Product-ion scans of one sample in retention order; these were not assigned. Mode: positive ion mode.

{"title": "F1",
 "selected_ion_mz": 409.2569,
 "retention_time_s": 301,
 "ions": [[409.2549,100.0],[407.2298,17.4],[407.3171,6.6],[391.2483,3.9],[216.1485,3.5],[179.0382,3.3],[254.0658,3.1],[111.0524,3.0],[251.1988,3.0],[190.1141,3.0],[126.0622,2.8],[269.1286,2.8],[98.1064,2.8],[407.1637,2.7],[195.0562,2.7],[100.0220,2.6],[157.0987,2.6],[276.1263,2.6]]}

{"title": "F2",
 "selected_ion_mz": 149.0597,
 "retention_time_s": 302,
 "ions": [[149.0605,100.0],[105.0334,27.7]]}

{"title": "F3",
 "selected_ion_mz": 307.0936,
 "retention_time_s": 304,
 "ions": [[291.1843,100.0],[117.0933,74.2],[161.1260,74.2],[305.1218,73.1],[117.0691,69.8],[81.0350,68.8],[109.0715,68.8],[165.0950,67.7],[271.1220,63.4],[149.0997,62.3],[163.0830,61.3],[244.1702,61.3],[265.1145,60.2],[221.1384,59.1],[289.1768,59.1],[143.0958,58.1],[221.1583,58.1],[287.2765,55.9]]}

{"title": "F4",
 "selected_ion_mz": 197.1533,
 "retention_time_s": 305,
 "ions": [[179.1415,100.0],[161.1293,35.9],[95.0827,33.8],[137.1388,23.8],[137.1024,22.1],[180.1008,20.7],[124.0882,18.6],[111.0798,17.9],[128.0826,17.9],[195.0528,17.2],[107.9820,16.6],[189.0236,15.9],[180.1398,15.5],[195.1204,15.5],[108.9585,14.5],[113.9623,13.5],[131.0701,13.5],[133.1118,13.1]]}

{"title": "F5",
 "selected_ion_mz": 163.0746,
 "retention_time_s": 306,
 "ions": [[105.0315,100.0],[106.0341,17.9],[107.0825,8.4],[107.0002,4.3]]}

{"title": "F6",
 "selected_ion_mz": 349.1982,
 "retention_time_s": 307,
 "ions": [[349.1944,100.0],[275.1202,52.9],[347.1921,37.6],[151.1059,31.8],[333.1992,30.9],[275.1930,26.9],[247.1208,25.7],[347.2520,25.4],[202.0067,23.9],[97.0631,23.2],[331.1984,22.9],[133.0259,22.0],[303.1487,22.0],[219.1440,21.1],[152.1097,19.6],[182.0925,19.6],[223.1068,19.6],[232.1702,19.6]]}

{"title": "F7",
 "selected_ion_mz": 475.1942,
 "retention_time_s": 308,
 "ions": [[163.0736,100.0],[149.0613,87.9],[193.0877,42.4],[262.1100,37.9],[261.1147,26.1],[117.0868,25.0],[341.1023,23.3],[295.1241,20.8],[473.3195,19.3],[223.0900,18.8],[149.0220,18.2],[355.1271,16.9],[473.2073,16.9],[193.0602,16.7],[242.1589,15.7],[349.1667,15.7],[473.3657,15.5],[211.0922,15.1]]}

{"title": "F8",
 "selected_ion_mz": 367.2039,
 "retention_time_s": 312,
 "ions": [[365.1369,100.0],[195.1000,58.3],[365.3199,27.3],[365.1990,25.9],[365.2333,16.2],[195.0471,11.8],[177.0803,11.3],[211.0980,11.0],[196.1004,10.9],[223.0424,9.7],[351.1993,9.3],[223.0977,8.1],[349.1814,8.0],[244.2279,7.6],[249.1189,7.6],[333.2650,7.6],[178.0860,7.5],[184.0377,7.2]]}

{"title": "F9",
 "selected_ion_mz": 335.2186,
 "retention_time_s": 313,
 "ions": [[335.2169,100.0],[333.2068,13.9],[333.1781,10.5],[133.0648,7.6],[317.2160,6.2],[165.0906,6.1],[183.1195,5.5],[167.0921,5.1],[233.0991,4.8],[95.0500,4.8],[241.1698,4.5],[316.1987,4.3],[317.1862,4.2],[164.0568,4.2],[99.0854,4.1],[150.0608,4.0],[163.0730,4.0],[163.1092,4.0]]}

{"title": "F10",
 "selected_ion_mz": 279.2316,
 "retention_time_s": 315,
 "ions": [[261.2179,100.0],[107.0806,80.4],[277.2090,78.1],[109.0998,64.8],[95.0854,59.6],[127.1128,57.8],[179.0867,56.1],[109.0754,46.8],[166.1282,46.2],[219.2109,46.2],[97.0664,44.5],[121.1040,40.5],[237.1883,40.5],[153.1155,38.7],[155.0706,38.7],[123.1090,36.4],[231.1884,33.5],[175.1583,31.8]]}

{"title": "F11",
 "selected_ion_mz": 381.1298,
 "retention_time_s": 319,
 "ions": [[381.1309,100.0],[261.2234,24.5],[109.1024,6.5],[279.2369,5.7],[279.2122,5.5],[175.1494,5.4],[362.2364,5.4],[149.1299,5.1],[106.0703,4.5],[379.2456,4.4],[181.0787,3.8],[365.2600,3.8],[261.1541,3.7],[163.1510,3.6],[287.1628,3.5],[233.2020,3.5],[241.1030,3.4],[197.1167,3.4]]}

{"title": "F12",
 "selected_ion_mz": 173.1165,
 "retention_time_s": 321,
 "ions": [[109.0975,100.0],[155.1011,89.5],[87.0447,83.2],[95.0797,71.6],[107.0386,46.3],[154.1022,17.9]]}

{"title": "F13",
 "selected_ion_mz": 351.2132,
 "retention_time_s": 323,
 "ions": [[207.0991,100.0],[351.2115,87.1],[221.1133,25.7],[349.2155,20.0],[315.1938,13.3],[251.1201,11.1],[331.2564,11.1],[317.1985,10.1],[333.1860,9.9],[213.1318,9.2],[175.1047,8.6],[177.1238,8.3],[107.0543,8.1],[177.1000,8.0],[261.2298,7.8],[237.1823,7.6],[289.2213,7.6],[111.0422,7.5]]}

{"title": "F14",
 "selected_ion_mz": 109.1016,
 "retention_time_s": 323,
 "ions": [[109.1017,100.0],[109.0603,19.7],[109.2241,4.2]]}

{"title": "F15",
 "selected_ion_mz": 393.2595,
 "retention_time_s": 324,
 "ions": [[391.2181,100.0],[290.2149,59.1],[375.2174,55.5],[261.1625,54.0],[223.1161,53.3],[379.2332,53.3],[377.3375,49.7],[293.1559,48.2],[228.0610,46.7],[336.0826,46.7],[391.3314,46.0],[123.1143,44.5],[307.2489,44.5],[389.2381,43.8],[374.2095,43.1],[121.0951,41.6],[181.0705,40.9],[99.0847,40.1]]}

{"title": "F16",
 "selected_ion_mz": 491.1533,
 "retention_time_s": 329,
 "ions": [[211.1463,100.0],[193.1333,92.8],[334.0921,77.6],[105.0309,33.5],[184.0704,27.8],[149.0628,21.7],[389.0901,21.3],[476.1096,20.8],[165.1411,19.5],[475.1009,19.3],[215.0164,18.1],[160.9865,16.2],[371.0824,14.7],[267.0532,14.2],[249.0432,13.2],[335.0960,12.7],[472.2992,11.3],[489.3286,10.0]]}

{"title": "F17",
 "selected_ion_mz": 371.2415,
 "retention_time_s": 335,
 "ions": [[351.2403,100.0],[369.2751,97.0],[189.1137,87.9],[125.0963,65.1],[161.1368,56.1],[283.1892,56.1],[147.1185,54.6],[181.1226,53.8],[260.1468,53.0],[175.1132,52.3],[283.1696,51.5],[93.0701,50.0],[227.1200,50.0],[369.2355,50.0],[179.1413,47.7],[357.1953,47.7],[171.1012,45.4],[137.1344,44.7]]}

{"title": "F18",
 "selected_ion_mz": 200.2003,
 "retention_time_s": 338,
 "ions": [[200.1983,100.0],[163.1428,21.3],[102.0946,11.8],[181.1580,10.5],[181.1354,8.8],[107.0820,8.6],[85.1041,8.0],[111.0824,7.7],[129.0900,7.5],[157.1093,6.9],[179.0260,6.9],[163.0926,5.7],[135.0820,5.3],[97.0703,5.1],[171.1956,2.8]]}

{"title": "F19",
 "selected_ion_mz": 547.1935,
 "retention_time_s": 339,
 "ions": [[337.1043,100.0],[233.0795,18.2],[338.1068,15.1],[545.3505,11.7],[234.0775,7.2],[545.1818,6.4],[261.1170,5.2],[545.2994,5.1],[423.1426,4.3]]}

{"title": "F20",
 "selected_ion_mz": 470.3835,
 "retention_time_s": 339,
 "ions": [[261.1058,100.0],[470.3792,89.0],[233.0813,56.7],[468.3712,27.0],[109.0946,21.1],[247.2016,20.3],[468.2946,20.1],[296.2386,18.2],[95.0884,17.9],[146.1250,16.7],[454.3622,16.7],[264.1523,16.5],[357.2850,16.0],[97.0975,15.8],[179.1116,15.8],[283.2742,15.8],[419.1689,15.8],[324.3078,15.3]]}

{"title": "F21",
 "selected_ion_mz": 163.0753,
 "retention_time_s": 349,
 "ions": [[163.0726,100.0],[105.0316,40.8],[106.0362,14.8],[121.1080,14.4]]}

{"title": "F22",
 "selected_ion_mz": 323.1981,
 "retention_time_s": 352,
 "ions": [[305.2435,100.0],[136.9989,96.2],[211.0712,60.2],[155.0068,33.4],[207.1733,33.1],[267.1417,29.9],[306.2412,27.7],[213.1212,26.8],[306.2588,26.1],[223.1595,24.5],[205.1559,23.3],[269.2271,22.6],[123.0790,21.7],[95.0472,21.0],[123.1135,21.0],[165.1282,21.0],[195.0313,21.0],[239.1566,21.0]]}

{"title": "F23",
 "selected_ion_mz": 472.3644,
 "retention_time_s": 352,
 "ions": [[472.3610,100.0],[233.0804,48.3],[236.1492,37.2],[261.1094,31.8],[237.1424,12.5],[149.0650,11.9],[470.3849,10.0],[262.1235,8.5],[453.1954,7.8],[394.2859,7.6],[199.1325,7.3],[333.1930,7.3],[455.3775,7.3],[277.2205,7.2],[470.3490,7.2],[452.4046,7.0],[163.0773,6.8],[167.0994,6.8]]}

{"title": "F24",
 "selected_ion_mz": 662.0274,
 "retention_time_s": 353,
 "ions": [[347.1590,100.0],[337.1032,68.7],[662.0309,66.3],[338.1063,23.1],[348.1662,20.3],[291.0985,12.7],[365.1407,12.0],[235.0315,7.0],[659.3823,6.6],[363.2502,6.2],[366.1384,6.1],[363.1927,5.9],[86.0981,5.6],[201.0869,4.8],[660.4411,4.7],[349.1483,4.6],[659.4387,4.6],[659.5040,4.6]]}

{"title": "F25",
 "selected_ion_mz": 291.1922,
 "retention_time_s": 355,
 "ions": [[291.1913,100.0],[275.2008,7.1],[219.1396,4.6],[255.1974,4.2],[95.0894,4.1],[203.1344,4.1],[151.0958,3.9],[163.0830,3.9],[151.1112,3.7],[159.1234,3.7],[232.2144,3.7],[257.1725,3.7],[273.2023,3.7],[193.0732,3.6],[247.1393,3.3],[175.0989,3.2],[159.0724,3.0],[201.1175,3.0]]}

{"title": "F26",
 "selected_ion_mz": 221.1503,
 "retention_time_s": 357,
 "ions": [[221.1485,100.0],[217.0636,4.6],[205.1594,3.3],[219.0755,3.1],[95.0905,2.5],[218.0776,2.4],[187.1461,1.4]]}

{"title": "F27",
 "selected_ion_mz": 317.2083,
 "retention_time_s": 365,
 "ions": [[317.2072,100.0],[149.0606,15.3],[150.0625,2.9],[105.0373,1.3],[179.1497,0.7],[151.0644,0.7]]}

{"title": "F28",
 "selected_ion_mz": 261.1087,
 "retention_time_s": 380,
 "ions": [[261.1097,100.0],[185.1230,5.6],[161.1382,4.1],[131.0802,3.9],[221.1190,3.9],[108.0550,3.9],[121.0946,3.6],[238.0991,3.1],[243.2070,2.7],[245.2392,2.2],[245.1848,1.2],[212.0692,0.9]]}

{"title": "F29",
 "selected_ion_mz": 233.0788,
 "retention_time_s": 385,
 "ions": [[233.0763,100.0],[137.1319,6.1],[149.1177,2.7],[189.8166,2.0]]}

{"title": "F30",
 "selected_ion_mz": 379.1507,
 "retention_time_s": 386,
 "ions": [[379.1468,100.0],[377.3061,15.6],[377.2539,8.5],[195.0970,5.7],[261.2186,5.5],[354.3479,5.0],[219.1065,4.9],[303.2235,4.5],[95.0617,4.3],[304.2285,4.3],[106.0772,4.2],[352.2883,4.1],[149.0576,4.1],[364.3171,4.1],[250.2170,3.9],[363.3130,3.9],[109.1000,3.8],[111.0443,3.8]]}

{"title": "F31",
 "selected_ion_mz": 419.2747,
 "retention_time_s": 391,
 "ions": [[419.2728,100.0],[163.0731,46.2],[118.0852,5.9],[133.0847,5.3],[404.2810,5.2],[164.0802,5.1],[179.0453,4.5],[301.0614,4.3],[401.2247,4.0],[180.9922,3.9],[173.0931,3.7],[99.0660,3.6],[276.1647,3.5],[173.1226,3.2],[163.0190,3.2],[179.0128,3.1],[221.1101,3.1],[318.2382,3.1]]}

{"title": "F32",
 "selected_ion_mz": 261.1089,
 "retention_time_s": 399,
 "ions": [[261.1063,100.0],[159.1313,7.6],[245.2168,4.5],[237.0760,4.5],[83.0804,3.6],[220.2579,3.6],[203.0871,3.2],[243.2100,3.2]]}

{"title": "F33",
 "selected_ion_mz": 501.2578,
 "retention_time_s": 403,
 "ions": [[501.2575,100.0],[445.1986,7.9],[215.0457,4.8],[371.1205,3.8],[399.1836,2.6],[400.1971,2.0],[446.1987,1.7],[499.3530,1.6],[427.1556,1.3],[427.1845,1.2],[271.0726,1.2],[498.4041,1.2],[371.0786,1.2],[401.2042,1.1],[216.0355,1.1],[173.0822,1.1],[400.3414,1.0],[427.2526,1.0]]}

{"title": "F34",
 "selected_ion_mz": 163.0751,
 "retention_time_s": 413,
 "ions": [[163.0768,100.0],[105.0328,45.0]]}

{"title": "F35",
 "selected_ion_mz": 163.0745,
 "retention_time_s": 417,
 "ions": [[163.0714,100.0],[105.0343,98.7],[95.0845,20.3],[105.1460,11.9]]}

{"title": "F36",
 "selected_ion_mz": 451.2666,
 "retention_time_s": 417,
 "ions": [[261.2129,100.0],[187.0982,82.5],[175.1460,75.8],[449.2424,68.4],[181.0769,53.7],[187.1251,53.7],[161.1226,51.0],[193.0862,49.7],[434.3656,49.7],[119.0785,49.0],[123.0794,46.3],[363.1540,46.3],[302.1629,45.6],[147.1147,44.3],[449.3178,44.3],[95.0736,43.6],[265.2151,42.3],[174.0959,40.9]]}

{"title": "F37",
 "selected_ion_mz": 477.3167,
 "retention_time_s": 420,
 "ions": [[477.3184,100.0],[335.2173,69.7],[183.0999,19.7],[271.0771,19.6],[261.1437,18.0],[336.2223,15.3],[459.3143,14.0],[389.2341,13.5],[475.2847,12.5],[247.1319,12.2],[317.2081,10.4],[283.1757,10.2],[401.2070,9.4],[317.1963,9.3],[197.0746,8.8],[283.1493,7.9],[261.1024,7.8],[159.0279,7.8]]}

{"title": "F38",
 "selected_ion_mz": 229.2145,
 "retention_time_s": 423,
 "ions": [[89.0521,100.0],[117.0939,97.9],[211.1158,91.7],[173.1542,70.1],[211.1387,70.1],[187.1268,63.9],[85.1068,60.8],[193.0819,58.8],[95.0809,56.7],[105.0229,55.7],[128.0719,54.6],[101.0630,52.6],[128.1161,51.6],[98.0258,49.5],[97.0680,47.4],[144.0661,33.0],[115.0692,25.8]]}

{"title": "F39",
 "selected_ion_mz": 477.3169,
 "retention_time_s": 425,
 "ions": [[477.3174,100.0],[335.2179,69.0],[247.1286,38.6],[183.0988,20.9],[336.2221,15.6],[317.2040,11.2],[249.1472,10.5],[167.0648,6.5],[417.2962,5.6],[248.1329,3.8],[319.2191,3.8],[183.0727,3.7],[248.1184,3.4],[399.2910,2.8]]}

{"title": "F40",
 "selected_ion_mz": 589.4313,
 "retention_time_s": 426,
 "ions": [[589.4269,100.0],[295.2253,17.8],[277.2133,11.4],[417.3277,6.7],[337.0992,5.2],[409.3416,5.1],[278.2209,5.0],[261.1160,4.9],[410.3560,4.6],[177.1207,4.2],[256.2492,3.9],[275.2055,3.9],[278.1754,3.8],[173.1277,3.7],[587.4896,3.7],[587.3707,3.5],[571.3929,3.4],[257.2648,3.2]]}

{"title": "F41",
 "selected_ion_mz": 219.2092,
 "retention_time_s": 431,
 "ions": [[219.2129,100.0],[156.1453,16.5],[194.9128,15.0],[101.0636,14.5],[109.0995,13.3],[95.0909,13.0],[84.0800,12.0],[179.0723,10.0],[121.0936,9.8],[137.1302,9.5],[123.1116,8.5],[149.1326,4.5]]}

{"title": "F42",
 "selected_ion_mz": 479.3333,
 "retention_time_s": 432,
 "ions": [[479.3286,100.0],[221.1109,68.3],[325.1980,63.9],[123.0767,63.1],[167.0676,49.6],[183.1000,44.3],[477.3138,39.2],[335.2198,37.3],[214.0840,30.2],[165.0899,19.9],[477.2756,19.9],[207.0953,18.1],[326.2043,17.0],[319.2205,16.2],[137.0585,14.7],[477.2106,14.3],[194.1581,14.0],[235.1307,12.4]]}

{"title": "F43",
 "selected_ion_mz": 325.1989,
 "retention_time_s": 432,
 "ions": [[325.1974,100.0],[213.0554,3.2],[271.1816,2.6],[273.1797,2.4],[323.1631,2.4],[291.2566,2.4],[179.1120,2.0],[133.0794,1.9],[81.0724,1.9],[177.1629,1.8],[99.0924,1.8],[237.2088,1.8],[93.0727,1.7],[143.0954,1.7],[159.1145,1.7],[289.1729,1.7],[308.3077,1.6],[307.2536,1.6]]}

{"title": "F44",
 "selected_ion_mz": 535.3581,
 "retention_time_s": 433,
 "ions": [[207.1341,100.0],[298.1410,63.9],[535.3564,49.5],[211.0986,39.1],[251.1294,27.8],[533.3592,27.2],[267.1591,24.0],[207.1051,22.2],[163.0659,19.1],[149.0558,16.5],[532.3735,15.0],[249.1529,12.8],[189.1211,12.3],[277.2180,12.3],[298.1016,11.9],[295.2207,10.8],[281.1299,10.5],[207.0776,10.3]]}

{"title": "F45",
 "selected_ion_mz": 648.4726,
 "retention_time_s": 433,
 "ions": [[337.1057,100.0],[281.1353,96.6],[648.4819,88.3],[330.2038,70.3],[247.1325,50.0],[195.0995,36.4],[646.4299,33.6],[302.2132,32.6],[348.2129,31.1],[333.2019,30.2],[351.2090,27.4],[335.2201,27.1],[349.2167,26.1],[645.4370,25.5],[282.1432,22.1],[312.1917,19.7],[334.2073,18.4],[645.3992,18.0]]}

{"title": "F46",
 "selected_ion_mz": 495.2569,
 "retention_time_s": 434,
 "ions": [[495.2516,100.0],[439.1895,25.5],[383.1279,10.2],[493.3528,6.4],[440.2030,5.4],[179.1076,4.9],[237.2180,4.8],[199.1223,4.2],[189.1567,4.1],[383.0939,4.1],[254.1329,4.0],[492.3981,3.4],[129.0692,3.1],[123.0803,2.9],[296.1851,2.9],[196.0944,2.9],[255.1741,2.9],[327.0655,2.8]]}

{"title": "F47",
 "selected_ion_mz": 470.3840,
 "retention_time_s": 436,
 "ions": [[298.2711,100.0],[299.2835,19.7],[149.0347,12.2],[149.0569,11.4],[468.3112,8.9],[278.1919,8.6],[470.3771,7.9],[453.3326,7.8],[109.1055,7.7],[245.1300,6.8],[301.2319,6.8],[213.1101,6.7],[140.0234,6.2],[173.0747,6.2],[243.2003,6.2],[180.9731,6.0],[243.1723,6.0],[199.1575,5.8]]}

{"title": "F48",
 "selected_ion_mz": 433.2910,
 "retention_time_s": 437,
 "ions": [[301.2174,100.0],[360.2915,90.8],[384.3098,82.8],[208.1301,75.9],[109.0988,73.6],[170.0712,73.6],[275.1888,72.4],[317.1955,72.4],[239.2219,71.3],[229.1999,69.0],[261.1276,67.8],[301.1877,67.8],[431.3207,65.5],[154.1176,64.4],[165.0917,64.4],[271.0602,63.2],[165.1519,57.5],[149.0272,56.3]]}

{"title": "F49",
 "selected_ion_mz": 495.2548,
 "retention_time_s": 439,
 "ions": [[495.2545,100.0],[441.2047,34.8],[493.3182,25.0],[385.1476,21.4],[442.2132,14.2],[311.2586,12.7],[165.1269,12.3],[441.1635,10.5],[337.2392,10.2],[493.3707,9.9],[439.1669,9.8],[329.0689,9.4],[476.2914,8.5],[383.0822,8.2],[365.1873,7.9],[440.1951,7.9],[135.1216,7.8],[194.1110,7.5]]}

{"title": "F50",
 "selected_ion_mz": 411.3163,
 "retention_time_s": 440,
 "ions": [[177.1313,100.0],[293.2118,77.2],[277.2041,60.9],[392.3156,45.2],[183.1153,44.2],[265.2523,44.2],[181.1510,38.6],[409.2830,38.1],[113.0596,37.6],[156.0977,37.6],[139.1126,36.1],[221.1884,35.5],[375.2743,35.5],[107.0823,35.0],[409.3452,34.5],[169.1136,32.5],[395.3483,32.5],[105.0688,30.5]]}

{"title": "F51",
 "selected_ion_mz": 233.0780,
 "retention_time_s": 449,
 "ions": [[233.0748,100.0],[137.1039,10.1],[175.1168,9.4]]}

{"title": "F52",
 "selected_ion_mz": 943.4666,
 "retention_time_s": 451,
 "ions": [[601.3093,100.0],[602.3150,48.6],[315.0942,18.7],[195.0968,16.3],[603.3088,13.2],[471.1584,10.1],[602.2568,8.8],[192.1527,8.7],[479.2577,8.6],[422.4004,8.4],[601.1810,7.7],[369.2694,7.6],[626.4693,7.4],[147.0596,7.0],[281.8454,7.0],[298.2325,7.0],[252.1657,6.9],[465.2580,6.7]]}

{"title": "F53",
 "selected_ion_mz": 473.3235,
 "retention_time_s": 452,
 "ions": [[195.0962,100.0],[313.2756,32.9],[301.2065,27.1],[310.2852,22.3],[307.2411,17.9],[109.0654,14.4],[261.1127,14.4],[217.1142,14.1],[123.1223,13.0],[471.2945,11.1],[257.2339,10.6],[177.0251,10.3],[149.0516,10.1],[457.3575,10.1],[157.1193,9.9],[327.2619,9.6],[95.0644,9.5],[173.1305,9.5]]}

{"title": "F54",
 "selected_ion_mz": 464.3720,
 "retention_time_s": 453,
 "ions": [[464.3712,100.0],[182.1189,32.0],[164.1075,19.0],[281.2498,13.0],[149.0626,10.8],[427.3515,8.3],[428.3703,7.2],[165.0871,6.3],[428.3314,6.0],[447.3100,5.6],[282.2654,5.4],[429.3433,4.8],[97.1061,4.6],[462.3777,4.1],[99.0441,3.8],[209.1410,3.7],[380.2945,3.7],[345.2832,3.6]]}

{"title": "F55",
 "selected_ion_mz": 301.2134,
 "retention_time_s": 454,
 "ions": [[145.0809,100.0],[207.1884,66.7],[99.0771,61.9],[240.2209,56.2],[282.2518,53.3],[199.1885,50.5],[225.1286,46.6],[258.2625,42.8],[299.1796,40.0]]}

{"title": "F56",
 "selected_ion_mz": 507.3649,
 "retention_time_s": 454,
 "ions": [[507.3670,100.0],[505.3412,79.0],[277.2113,51.7],[227.1273,36.7],[504.3773,32.0],[133.1041,30.0],[229.1409,27.0],[121.0951,26.3],[487.3244,26.3],[170.1138,24.3],[135.0868,23.7],[95.0638,23.3],[207.1061,23.0],[165.0960,22.3],[362.3044,22.3],[317.2390,21.7],[505.2923,21.7],[441.2326,21.3]]}

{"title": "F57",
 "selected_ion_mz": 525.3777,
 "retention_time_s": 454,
 "ions": [[507.3492,100.0],[245.1387,83.3],[337.2776,54.2],[167.0961,38.5],[191.1089,35.6],[229.1385,34.9],[228.1306,34.5],[509.3842,34.5],[522.3530,32.4],[170.1215,29.1],[196.1500,28.7],[227.1247,28.4],[264.1781,28.4],[337.2384,28.4],[189.1093,28.0],[261.2184,28.0],[171.0738,27.3],[173.1230,26.2]]}

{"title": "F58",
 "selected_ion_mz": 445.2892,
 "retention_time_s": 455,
 "ions": [[301.2159,100.0],[427.3625,26.0],[443.3346,25.5],[427.3274,17.3],[428.3699,12.0],[269.1948,11.7],[179.0656,11.5],[302.2221,10.6],[191.1086,7.7],[173.1026,7.2],[213.1441,6.6],[259.0652,6.5],[153.0866,6.3],[389.1559,6.3],[175.1485,6.1],[409.3414,6.1],[320.2019,5.9],[231.2134,5.8]]}

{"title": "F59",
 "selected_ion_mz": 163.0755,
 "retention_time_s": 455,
 "ions": [[163.0788,100.0],[105.0329,94.0],[161.3981,17.9],[89.9576,5.6]]}

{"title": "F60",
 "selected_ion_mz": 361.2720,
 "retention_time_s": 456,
 "ions": [[359.2454,100.0],[359.2883,96.7],[164.0497,72.5],[105.0317,61.5],[225.2157,60.4],[163.0682,59.4],[175.9629,59.4],[164.0772,47.2],[343.2654,43.9],[125.0609,42.9],[277.2175,39.6],[249.2283,36.3],[209.1365,33.0],[189.1050,26.4],[163.0912,13.2]]}

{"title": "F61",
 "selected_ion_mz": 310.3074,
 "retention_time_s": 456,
 "ions": [[111.1199,100.0],[308.2812,70.9],[132.0916,59.2],[215.1808,57.3],[135.0727,54.3],[233.2175,53.4],[97.0902,48.5],[157.1236,45.6],[124.0870,44.6],[292.1799,44.6],[205.1205,42.7],[233.2352,42.7],[294.2124,42.7],[239.1849,36.9],[293.1509,35.9],[137.0573,34.0],[165.1144,33.0],[209.1202,26.2]]}

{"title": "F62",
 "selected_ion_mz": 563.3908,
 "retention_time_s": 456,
 "ions": [[561.3715,100.0],[267.1600,87.3],[251.1241,77.1],[563.3871,74.0],[207.1346,63.7],[298.1407,50.8],[249.1441,41.4],[249.1129,35.7],[266.1481,30.6],[207.1020,26.5],[560.3970,25.3],[561.3132,25.1],[299.1440,23.6],[208.1335,20.8],[351.2558,19.9],[560.3596,17.8],[163.0790,17.5],[261.1141,16.7]]}

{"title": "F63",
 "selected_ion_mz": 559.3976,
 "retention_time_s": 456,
 "ions": [[559.4024,100.0],[267.1579,65.0],[541.3892,39.4],[249.1457,35.9],[227.1619,35.5],[275.1501,27.7],[542.3890,22.5],[209.1600,22.0],[501.3434,20.8],[207.1356,20.7],[557.3712,17.8],[298.1378,15.3],[541.3375,14.2],[557.4073,14.2],[317.2101,13.5],[247.1340,12.7],[545.3661,11.8],[557.4734,11.7]]}

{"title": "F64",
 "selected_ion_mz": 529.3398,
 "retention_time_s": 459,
 "ions": [[529.3462,100.0],[325.1293,85.2],[251.0557,73.9],[381.1897,68.2],[443.2712,53.2],[223.0565,42.2],[219.0956,33.7],[235.1274,24.5],[269.0668,23.4],[455.2751,20.9],[382.1942,19.6],[195.0616,18.2],[335.2238,16.9],[307.1176,16.4],[325.0956,15.9],[527.3664,15.7],[207.0608,14.5],[205.0475,14.4]]}

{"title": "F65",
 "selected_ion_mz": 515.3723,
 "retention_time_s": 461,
 "ions": [[515.3742,100.0],[513.3560,12.7],[339.2875,11.9],[513.2663,7.9],[231.1119,6.5],[258.1784,6.3],[217.1309,5.9],[495.3442,5.8],[297.2290,5.7],[93.0701,5.5],[163.1534,5.0],[339.2509,4.7],[261.2305,4.4],[184.1385,4.4],[224.2013,4.4],[206.2066,4.3],[453.3384,4.3],[498.3982,4.1]]}

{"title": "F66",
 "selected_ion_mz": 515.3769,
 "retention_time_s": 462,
 "ions": [[515.3757,100.0],[513.3093,52.2],[513.3414,40.1],[357.1906,28.9],[127.0380,28.6],[231.1382,28.2],[495.4207,27.9],[295.2301,27.5],[496.3851,27.2],[187.1362,25.8],[513.2485,25.8],[385.2255,23.3],[213.1032,22.3],[478.2646,22.3],[445.2848,21.9],[114.0885,21.6],[351.1391,21.3],[186.0915,19.2]]}

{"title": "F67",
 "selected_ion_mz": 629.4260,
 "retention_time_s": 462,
 "ions": [[629.4329,100.0],[335.2190,32.7],[117.0884,31.1],[627.4315,14.7],[247.1251,14.3],[175.1325,13.3],[611.4654,12.2],[215.1445,12.0],[325.1943,10.9],[609.4686,10.8],[295.2271,10.6],[195.0965,10.5],[251.1258,10.2],[233.1651,9.7],[389.2655,9.5],[626.4174,9.5],[193.0987,9.4],[627.3783,8.8]]}

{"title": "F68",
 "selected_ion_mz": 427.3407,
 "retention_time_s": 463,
 "ions": [[427.3380,100.0],[292.2659,16.6],[265.2591,14.4],[408.3464,11.1],[410.3582,10.7],[170.1529,8.2],[125.0908,7.1],[182.0961,7.0],[269.1746,7.0],[409.3422,6.4],[254.1294,6.3],[425.4119,5.9],[147.1140,5.8],[390.3365,5.8],[425.3313,5.7],[114.0900,5.6],[425.2904,5.6],[167.0887,5.5]]}

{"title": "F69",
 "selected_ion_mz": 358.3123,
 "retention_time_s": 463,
 "ions": [[341.2980,100.0],[268.2859,60.8],[356.2792,58.2],[167.0804,50.6],[267.2711,45.6],[181.1530,44.9],[147.0809,43.7],[181.1997,43.7],[105.0732,42.4],[249.2279,41.8],[122.0964,41.2],[125.0953,40.5],[265.2463,39.9],[195.1397,39.3],[163.0729,38.6],[299.2739,35.4],[167.1816,33.6],[263.2204,31.7]]}

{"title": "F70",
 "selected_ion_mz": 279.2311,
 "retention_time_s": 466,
 "ions": [[279.2282,100.0],[95.0846,20.1],[81.0689,16.5],[155.0990,15.2],[137.1349,15.0],[209.1555,14.8],[146.1127,13.7],[153.0828,11.9],[109.0955,11.0],[159.1012,10.2],[167.1754,10.0],[91.0418,9.9],[167.1067,9.7],[260.2010,9.7],[79.0552,8.9],[113.0789,7.9],[245.2324,7.7],[165.1671,7.6]]}

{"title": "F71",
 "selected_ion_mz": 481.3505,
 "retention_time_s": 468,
 "ions": [[481.3491,100.0],[189.1122,77.5],[479.3330,59.5],[478.3748,46.1],[170.1151,43.5],[168.1378,39.4],[196.1310,37.9],[465.3273,26.3],[479.3836,25.7],[125.1019,23.1],[251.1998,22.2],[97.0974,21.9],[121.0934,20.4],[263.1185,20.1],[96.0477,19.5],[219.1332,18.9],[155.0745,18.3],[142.1207,17.7]]}

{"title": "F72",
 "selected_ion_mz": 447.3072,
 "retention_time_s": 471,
 "ions": [[303.2315,100.0],[445.2344,55.7],[447.3132,27.1],[304.2304,25.6],[445.1818,20.0],[221.1183,17.6],[167.0673,12.7],[445.3708,12.1],[413.3439,11.1],[287.2033,10.9],[163.1468,10.2],[138.0988,9.8],[245.1642,9.6],[304.1956,9.5],[390.1802,9.3],[252.1931,9.1],[315.1026,8.9],[273.1969,8.6]]}

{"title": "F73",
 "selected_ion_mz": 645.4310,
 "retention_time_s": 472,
 "ions": [[645.4362,100.0],[351.2106,43.0],[333.2047,42.2],[249.1454,40.3],[291.1900,30.2],[335.2030,13.5],[643.4617,12.5],[352.2064,11.4],[335.1737,9.2],[250.1481,9.0],[334.2020,8.9],[208.1083,7.9],[195.0874,6.5],[643.3782,6.0],[149.0517,5.6],[627.4372,5.1],[642.4062,5.1],[497.2235,4.8]]}

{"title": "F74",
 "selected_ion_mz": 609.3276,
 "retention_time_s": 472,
 "ions": [[609.3285,100.0],[279.2370,17.9],[295.2297,13.5],[283.1382,12.5],[553.2548,11.1],[607.3099,8.5],[189.1120,8.3],[351.2416,7.7],[161.1331,7.4],[249.1420,7.2],[373.2856,7.0],[549.3428,6.6],[228.1324,6.5],[296.2356,6.4],[311.2293,6.4],[607.4390,6.4],[232.9775,6.3],[279.2050,6.1]]}

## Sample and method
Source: Homo sapiens
MS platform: maXis
Preparation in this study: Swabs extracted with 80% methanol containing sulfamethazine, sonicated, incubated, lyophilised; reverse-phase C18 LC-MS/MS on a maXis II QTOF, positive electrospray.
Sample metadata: treatment: decomposition of donor body outdoors; extract: 80% methanol; clinical group: deceased; material: skin swab; method: reverse phase C18, positive ESI, maXis II
Data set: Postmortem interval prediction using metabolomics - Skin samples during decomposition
